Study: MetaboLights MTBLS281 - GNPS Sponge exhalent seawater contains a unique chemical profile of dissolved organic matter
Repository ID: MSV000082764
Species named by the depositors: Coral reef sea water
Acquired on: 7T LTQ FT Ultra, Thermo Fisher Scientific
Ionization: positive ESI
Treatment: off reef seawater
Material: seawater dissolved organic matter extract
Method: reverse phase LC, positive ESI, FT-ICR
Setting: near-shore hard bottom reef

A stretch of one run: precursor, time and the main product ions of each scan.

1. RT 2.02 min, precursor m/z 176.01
130.0896/265
134.0288/186
140.0597/172
140.8957/59
143.9481/175
146.9640/69
147.9328/288
157.9650/999
159.0934/148
167.1453/120

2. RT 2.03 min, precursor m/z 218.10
125.9734/251
138.0762/178
167.9546/910
172.1150/123
175.9632/145
185.9743/551
190.0207/230
200.0175/999
201.1118/279
209.0228/101

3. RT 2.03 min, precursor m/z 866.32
657.3722/352
766.1165/271
768.6089/233
786.3479/449
790.7286/297
804.3577/999
829.9271/367
848.1857/976
849.1479/479
856.8907/328

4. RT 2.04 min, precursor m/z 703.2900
259.1144/137
448.0193/178
475.0575/203
571.2324/104
576.4211/140
649.7477/130
654.2239/375
659.0703/186
662.6391/258
685.2845/999

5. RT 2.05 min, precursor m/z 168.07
97.9247/54
112.0596/40
123.9512/89
125.9118/999
137.9561/53
139.9526/95
149.9361/385
150.9736/60

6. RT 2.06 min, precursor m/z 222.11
147.9744/266
161.8740/172
176.0994/138
178.0459/381
179.0130/147
179.9999/163
194.1292/146
203.9965/999
204.9830/215
207.1385/175

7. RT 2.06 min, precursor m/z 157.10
96.9634/129
110.9530/141
112.9335/99
113.9503/76
114.9919/185
124.8954/111
127.0162/57
128.8905/73
138.9336/999
157.1027/219

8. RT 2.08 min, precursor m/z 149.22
103.9242/101
108.0284/344
111.0602/232
112.9972/305
121.0288/913
121.8685/85
130.9664/999
131.9893/327
133.9239/69
140.0498/562

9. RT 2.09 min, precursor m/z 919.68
623.0895/568
757.2996/554
821.3982/801
831.5035/606
832.3789/999
837.2227/625
839.2522/914
854.1982/850
882.7379/705
900.8721/962

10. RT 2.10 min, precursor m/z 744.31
603.4626/336
624.6909/381
635.2260/500
687.9429/354
700.1373/300
709.2019/456
711.5850/334
725.8221/999
726.4642/411
734.6169/777

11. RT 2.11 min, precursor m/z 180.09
97.8582/114
124.0282/292
134.0328/124
134.9263/99
137.0314/389
137.9763/470
152.0629/318
161.9090/999
163.0544/247
170.9055/157

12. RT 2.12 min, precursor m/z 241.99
148.1346/239
166.1300/130
182.1159/258
195.0608/211
196.0973/305
198.0276/159
199.1308/122
223.1384/371
224.0389/999
225.2130/177
